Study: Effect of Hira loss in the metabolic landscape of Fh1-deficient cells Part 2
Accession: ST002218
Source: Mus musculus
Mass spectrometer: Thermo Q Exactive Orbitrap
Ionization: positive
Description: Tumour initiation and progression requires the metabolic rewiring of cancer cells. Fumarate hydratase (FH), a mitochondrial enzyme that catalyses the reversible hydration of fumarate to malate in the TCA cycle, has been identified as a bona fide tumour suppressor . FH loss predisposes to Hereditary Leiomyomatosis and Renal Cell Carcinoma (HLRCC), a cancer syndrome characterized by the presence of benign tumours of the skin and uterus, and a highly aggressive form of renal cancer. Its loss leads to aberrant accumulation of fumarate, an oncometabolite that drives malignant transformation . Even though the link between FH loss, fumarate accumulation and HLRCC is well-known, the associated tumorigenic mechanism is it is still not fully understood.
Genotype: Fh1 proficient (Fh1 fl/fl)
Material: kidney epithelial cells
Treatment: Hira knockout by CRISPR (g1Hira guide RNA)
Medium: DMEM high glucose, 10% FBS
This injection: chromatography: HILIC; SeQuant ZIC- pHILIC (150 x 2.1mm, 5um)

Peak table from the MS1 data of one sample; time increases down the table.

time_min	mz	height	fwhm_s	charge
7.16	254.994	1.2e5	42	-
7.16	526.431	9.8e4	14	-
7.18	424.186	1.4e5	25	-
7.20	98.984	6.0e5	13	-
7.20	349.994	1.1e5	16	-
7.20	139.050	1.0e5	23	-
7.20	129.066	1.0e5	29	-
7.22	114.091	1.1e6	26	-
7.22	280.165	1.2e5	19	-
7.22	384.221	1.1e5	24	-
7.22	394.352	1.0e5	10	-
7.24	213.121	2.4e5	51	-
7.24	565.123	1.0e5	22	-
7.26	292.035	3.3e5	40	-
7.26	399.600	1.0e5	12	-
7.28	212.133	1.6e5	16	-
7.28	212.045	1.2e5	5	-
7.28	212.055	1.0e5	20	-
7.30	400.244	7.2e5	60	-
7.30	122.085	2.6e5	10	-
7.30	404.236	2.3e5	54	-
7.30	189.123	2.0e5	30	-
7.30	212.072	1.4e5	30	-
7.30	210.134	1.4e5	38	-
7.32	147.044	7.9e5	6	-
7.32	212.010	2.4e5	19	-
7.32	505.120	1.0e5	11	-
7.32	212.148	1.0e5	10	-
7.34	98.984	6.5e5	9	-
7.34	144.063	1.2e5	14	-
7.34	240.170	1.1e5	11	-
7.34	129.074	1.1e5	5	-
7.37	275.103	2.1e5	19	-
7.37	251.141	1.4e5	12	-
7.37	310.130	1.4e5	11	-
7.37	174.033	1.0e5	36	-
7.37	225.123	9.8e4	7	-
7.39	236.073	2.8e5	41	-
7.39	294.032	2.0e5	31	-
7.39	162.076	1.0e5	32	-
7.39	110.060	1.0e5	14	-
7.41	203.053	7.1e5	20	-
7.41	183.101	1.5e5	21	-
7.41	477.310	1.4e5	44	-
7.41	361.222	1.2e5	10	-
7.43	128.071	1.0e6	21	-
7.43	212.103	6.5e5	25	-
7.43	98.984	6.2e5	5	-
7.43	198.097	2.7e5	22	-
7.43	212.178	2.4e5	20	-
7.43	204.087	2.2e5	25	-
7.43	354.036	1.7e5	26	-
7.43	87.044	1.2e5	29	-
7.43	259.154	1.2e5	14	-
7.43	122.068	1.1e5	12	-
7.43	122.066	9.9e4	11	-
7.45	88.076	4.4e5	9	-
7.45	123.078	1.9e5	14	-
7.45	162.119	1.5e5	14	-
7.45	142.123	1.5e5	50	-
7.45	732.551	1.4e5	14	-
7.45	353.207	1.1e5	17	-
7.47	391.284	2.9e5	78	-
7.47	203.103	2.8e5	56	-
7.47	212.060	2.7e5	17	-
7.47	105.074	2.4e5	22	-
7.47	148.043	2.1e5	15	-
7.47	182.053	1.9e5	25	-
7.47	191.111	1.8e5	58	-
7.47	305.159	1.7e5	30	-
7.47	89.071	1.6e5	7	-
7.47	394.172	1.2e5	17	-
7.47	163.060	1.1e5	20	-
7.49	180.087	7.8e5	20	1
7.49	235.080	4.8e5	31	1
7.49	212.081	3.3e5	45	-
7.49	212.009	2.6e5	6	-
7.49	193.134	2.5e5	61	-
7.49	88.112	2.4e5	27	-
7.49	122.086	2.4e5	7	-
7.49	127.039	2.3e5	19	-
7.49	212.075	1.7e5	34	-
7.49	99.055	1.6e5	14	-
7.49	209.069	1.4e5	39	-
7.49	122.075	1.4e5	16	-
7.49	385.137	1.2e5	11	-
7.49	186.076	1.1e5	16	-
7.49	212.135	1.0e5	12	-
7.51	212.105	7.7e5	39	-
7.51	95.049	4.8e5	9	-
7.51	437.132	3.4e5	25	-
7.51	212.125	2.6e5	5	-
7.51	420.213	2.6e5	22	-
7.51	182.070	2.5e5	24	-
7.51	182.105	2.5e5	9	-
7.51	248.124	2.2e5	53	-
7.51	401.247	1.7e5	45	-
7.51	194.098	1.4e5	5	-
7.53	257.149	4.0e5	64	-
7.53	365.207	2.8e5	54	-
7.53	212.064	2.5e5	40	-
7.53	85.028	2.1e5	19	-
7.53	369.213	1.8e5	43	-
7.53	172.097	1.7e5	51	-
7.53	608.384	1.5e5	72	-
7.53	180.102	1.2e5	36	-
7.53	433.283	1.0e5	56	-
7.53	297.160	9.8e4	12	-
7.55	98.984	7.9e5	7	-
7.55	240.142	5.4e5	58	-
7.55	383.217	5.1e5	65	-
7.55	228.123	4.9e5	48	-
7.55	158.081	3.2e5	39	-
7.55	212.078	2.5e5	40	-
7.55	256.165	2.4e5	49	-
7.55	287.149	1.7e5	16	-
7.55	182.147	1.7e5	12	-
7.55	610.183	1.4e5	6	-
7.55	125.071	1.1e5	8	-
7.55	244.118	1.0e5	36	-
7.55	227.139	9.8e4	29	-
7.57	182.072	8.3e5	12	-
7.57	193.095	8.2e5	35	-
7.57	212.084	8.1e5	48	-
7.57	182.088	6.5e5	20	-
7.57	204.063	6.1e5	24	-
7.57	393.169	5.2e5	21	-
7.57	182.092	3.9e5	20	-
7.57	145.049	3.7e5	17	-
7.57	182.056	2.9e5	10	-
7.57	212.066	2.7e5	20	-
7.57	275.258	1.6e5	15	-
7.57	167.107	9.7e4	5	-
7.59	79.021	1.1e6	8	-
7.59	91.054	8.2e5	25	-
7.59	313.175	4.1e5	64	-
7.59	347.170	3.6e5	40	-
7.59	182.014	2.8e5	11	-
7.59	182.067	2.6e5	25	-
7.59	363.155	2.3e5	15	-
7.59	161.092	1.9e5	30	-
7.59	109.065	1.6e5	21	-
7.59	329.159	1.4e5	8	-
7.59	164.136	1.3e5	20	-
7.59	262.144	1.3e5	20	-
7.59	89.060	1.3e5	10	-
7.59	245.149	1.2e5	11	-
7.59	152.128	1.1e5	20	-
7.59	163.110	9.9e4	21	-
7.61	226.045	1.1e6	25	-
7.61	95.049	7.1e5	18	-
7.61	98.984	6.7e5	18	-
7.61	107.049	1.9e5	12	-
7.61	134.060	1.9e5	4	-
7.61	162.121	1.9e5	10	-
7.61	150.055	1.3e5	11	-
7.64	114.091	1.1e6	13	-
7.64	121.065	6.0e5	25	-
7.64	88.076	5.1e5	21	-
7.64	168.069	1.8e5	19	-
7.64	160.076	1.7e5	9	-
7.64	142.948	1.4e5	14	-
7.64	144.065	1.3e5	10	-
7.64	199.108	1.1e5	10	-
7.64	242.019	1.1e5	9	-
7.64	126.091	1.0e5	11	-
7.66	137.060	3.7e5	20	-
7.66	212.179	2.4e5	25	-
7.66	103.054	2.0e5	25	-
7.66	246.133	1.5e5	15	-
7.66	154.086	1.4e5	26	-
7.66	252.003	1.2e5	6	-
7.66	229.118	1.1e5	15	-
7.66	137.073	1.1e5	16	-
7.68	182.073	9.6e5	24	-
7.68	212.106	6.3e5	20	-
7.68	206.081	3.2e5	24	-
7.68	182.012	2.4e5	7	-
7.68	422.184	1.6e5	18	-
7.68	227.048	1.5e5	19	-
7.68	136.081	1.4e5	16	-
7.68	161.136	1.3e5	10	-
7.68	165.112	1.2e5	6	-
7.68	505.221	1.0e5	30	-
7.68	267.071	1.0e5	10	-
7.70	184.085	5.9e5	26	-
7.70	212.127	3.9e5	25	-
7.70	182.107	3.8e5	16	-
7.70	164.070	3.7e5	24	-
7.70	182.058	2.5e5	18	-
7.70	188.071	1.8e5	10	-
7.70	165.062	1.5e5	10	-
7.70	77.038	1.3e5	6	-
7.70	718.023	1.1e5	30	-
7.70	187.096	1.1e5	7	-
7.70	136.092	1.0e5	14	-
7.72	118.065	8.6e5	26	-
7.72	183.078	6.0e5	25	-
7.72	120.052	3.2e5	26	-
7.72	410.184	1.0e5	16	-
7.74	212.110	2.7e5	33	-
7.74	165.047	1.8e5	13	-
7.74	148.097	1.8e5	13	-
7.74	212.112	1.3e5	19	-
7.74	226.107	1.2e5	14	-
7.76	160.133	7.9e5	23	-
7.76	429.101	1.8e5	18	-
7.76	215.076	1.3e5	23	-
7.78	182.013	2.1e5	10	-
7.78	182.151	1.2e5	16	-
7.82	212.183	1.6e5	21	-
7.82	198.112	1.1e5	5	-
7.84	145.097	1.3e5	11	-
7.84	720.019	1.1e5	10	-
7.87	502.051	1.5e5	20	-
7.89	114.091	9.8e5	13	-
7.89	158.154	2.4e5	177	-
7.89	272.134	1.1e5	18	-
7.89	268.104	1.1e5	43	-
7.89	553.558	1.1e5	9	-
7.91	471.557	1.4e5	25	-
7.91	708.073	1.3e5	21	-
7.93	443.058	1.2e5	5	-
7.95	654.071	1.1e5	18	-
7.97	601.069	1.3e5	20	-
7.99	79.229	3.9e5	16	-
7.99	144.102	3.2e5	23	-
7.99	606.061	3.1e5	21	-
7.99	473.554	1.6e5	16	-
7.99	232.043	1.2e5	20	-
7.99	713.566	1.2e5	15	-
7.99	558.050	1.1e5	20	-
7.99	713.131	9.9e4	18	-
8.01	718.058	4.7e5	26	-
8.01	555.055	4.6e5	20	-
8.01	556.054	4.0e5	21	-
8.01	447.051	2.5e5	18	-
8.01	344.042	1.7e5	19	-
8.01	873.074	1.4e5	20	-
8.01	876.069	1.3e5	19	-
8.01	366.549	1.0e5	16	-
8.03	167.048	7.3e5	21	-
8.03	289.041	2.0e5	24	-
8.03	419.552	1.7e5	19	-
8.03	472.555	1.5e5	9	-
8.05	450.048	6.7e5	25	-
8.05	550.063	5.9e5	23	-
8.05	418.553	2.1e5	23	-
8.05	500.053	1.7e5	28	-
8.05	498.056	1.6e5	13	-
8.05	397.044	1.5e5	25	-
8.05	666.054	1.3e5	16	-
8.05	474.552	1.2e5	9	-
8.08	495.063	8.0e5	26	-
8.08	656.069	3.6e5	26	-
8.08	378.133	3.0e5	14	-
8.08	723.051	2.4e5	24	-
8.08	875.071	1.7e5	9	-
8.08	339.048	1.6e5	20	-
8.08	79.673	1.6e5	23	-
8.08	549.064	1.5e5	8	-
8.08	78.785	1.4e5	23	-
8.08	364.552	9.8e4	9	-
8.10	503.051	1.2e6	24	-
8.10	554.057	1.1e6	19	-
8.10	553.058	1.1e6	20	-
8.10	716.061	9.7e5	25	-
8.10	285.047	8.9e5	23	-
8.10	391.053	8.9e5	29	-
8.10	605.063	8.8e5	26	-
8.10	442.059	8.7e5	28	-
8.10	607.061	8.2e5	23	1
8.10	342.044	8.2e5	24	-
8.10	660.063	6.7e5	29	1
8.10	658.066	6.4e5	29	-
8.10	177.043	6.3e5	25	-
8.10	179.040	6.0e5	24	-
8.10	287.044	5.6e5	24	-
8.10	395.047	4.8e5	26	-
8.10	79.229	4.2e5	8	-
8.10	389.056	4.0e5	25	-
8.10	505.048	3.6e5	25	-
8.10	79.007	3.4e5	20	-
8.10	79.451	3.2e5	20	-
8.10	445.054	3.2e5	23	-
8.10	79.228	2.8e5	8	-
8.10	611.055	2.8e5	18	-
8.10	664.057	2.7e5	24	-
8.10	79.006	2.2e5	23	-
8.10	874.073	1.9e5	11	-
8.10	79.449	1.9e5	21	-
8.10	181.037	1.9e5	25	-
8.10	452.045	1.7e5	21	-
8.10	557.052	1.7e5	10	-
8.10	872.076	1.6e5	16	-
8.10	365.550	1.5e5	13	-
8.10	79.671	1.1e5	21	-
8.10	392.051	9.7e4	16	-
8.10	554.556	9.7e4	6	-
8.12	393.050	9.8e5	25	-
8.12	551.061	7.8e5	16	-
8.12	283.049	6.4e5	26	-
8.12	603.066	5.5e5	28	1
8.12	417.555	1.9e5	5	-
8.12	420.550	1.5e5	18	-
8.12	449.048	1.3e5	15	-
8.12	712.567	1.2e5	11	-
8.12	714.564	1.0e5	18	-
8.16	234.108	1.5e5	9	-
8.16	261.144	1.4e5	15	-
8.18	129.055	5.2e5	8	-
8.18	165.076	5.2e5	5	-
8.18	147.065	3.5e5	5	-
8.18	111.044	2.6e5	5	-
8.18	200.113	2.2e5	5	-
8.18	177.087	1.6e5	10	-
8.18	222.097	1.2e5	5	-
8.18	202.082	1.2e5	8	-
8.18	87.044	1.1e5	34	-
8.20	98.984	6.5e5	9	-
8.20	193.095	3.9e5	16	-
8.20	130.050	2.9e5	70	-
8.20	212.012	2.5e5	11	-
8.20	243.109	2.0e5	11	-
8.20	212.112	1.9e5	13	-
8.20	144.065	1.2e5	25	-
8.20	294.032	1.1e5	13	-
8.22	364.117	5.3e5	9	1
8.22	347.170	2.5e5	71	-
8.22	292.035	2.4e5	25	-
8.22	343.234	2.1e5	10	-
8.22	401.247	1.6e5	63	-
8.22	246.095	1.4e5	10	-
8.22	387.147	1.2e5	5	-
8.24	114.091	1.2e6	9	-
8.24	333.169	7.5e5	47	1
8.24	212.008	1.9e5	14	-
8.24	270.148	1.4e5	14	-
8.24	183.044	1.4e5	13	-
8.24	280.165	1.2e5	38	-
8.24	172.120	1.0e5	10	-
8.26	118.086	6.6e5	71	-
8.26	198.089	4.5e5	11	-
8.26	416.156	4.2e5	16	1
8.26	288.225	1.6e5	47	-
8.26	156.102	1.3e5	26	-
8.26	254.994	1.1e5	59	-
8.28	400.244	6.5e5	89	-
8.28	401.195	3.8e5	61	-
8.28	250.988	1.1e5	39	-
8.28	474.115	9.8e4	14	-
8.31	147.022	3.3e5	13	-
8.31	306.181	1.0e5	14	-
8.33	88.076	5.9e5	13	-
8.33	332.185	2.2e5	65	-
8.33	170.092	2.0e5	28	-
8.33	134.081	1.6e5	20	-
8.35	86.060	4.6e5	14	-
8.35	503.123	1.5e5	33	-
8.39	212.181	2.0e5	9	-
8.39	417.209	1.1e5	14	-
8.39	145.097	1.0e5	38	-
8.39	279.101	1.0e5	11	-
8.41	241.154	6.5e5	95	1
8.41	151.054	4.6e5	19	-
8.41	131.081	3.2e5	19	-
8.41	230.113	2.4e5	23	-
8.41	183.102	1.3e5	45	-
8.41	187.108	1.1e5	53	-
8.43	130.086	3.7e5	30	-
8.43	188.035	2.5e5	14	-
8.43	486.281	2.1e5	54	1
8.43	149.027	1.9e5	13	-
8.43	506.296	1.7e5	54	-
8.43	377.141	1.7e5	13	-
8.43	163.053	1.3e5	69	-
8.45	148.097	8.3e5	18	1
8.45	88.076	6.3e5	8	-
8.45	197.089	6.0e5	15	-
8.45	141.113	5.7e5	21	-
8.45	129.102	1.3e5	24	-
8.45	212.058	1.0e5	23	-
8.47	98.984	6.4e5	18	-
8.47	124.087	5.6e5	88	-
8.47	274.187	2.0e5	26	-
8.47	249.108	1.8e5	14	-
8.47	112.076	1.8e5	19	-
8.47	99.055	1.7e5	85	-
8.49	403.232	8.5e5	91	-
8.49	279.159	3.5e5	89	-
8.49	386.195	2.1e5	14	-
8.49	146.027	9.8e4	19	-
8.51	383.217	3.9e5	85	-
8.51	346.031	2.2e5	69	-
8.51	100.039	1.6e5	29	-
8.51	408.177	1.1e5	14	-
8.54	132.065	5.2e5	6	-
8.54	163.071	1.3e5	15	-
8.56	313.175	3.7e5	84	-
8.56	187.096	1.1e5	30	-
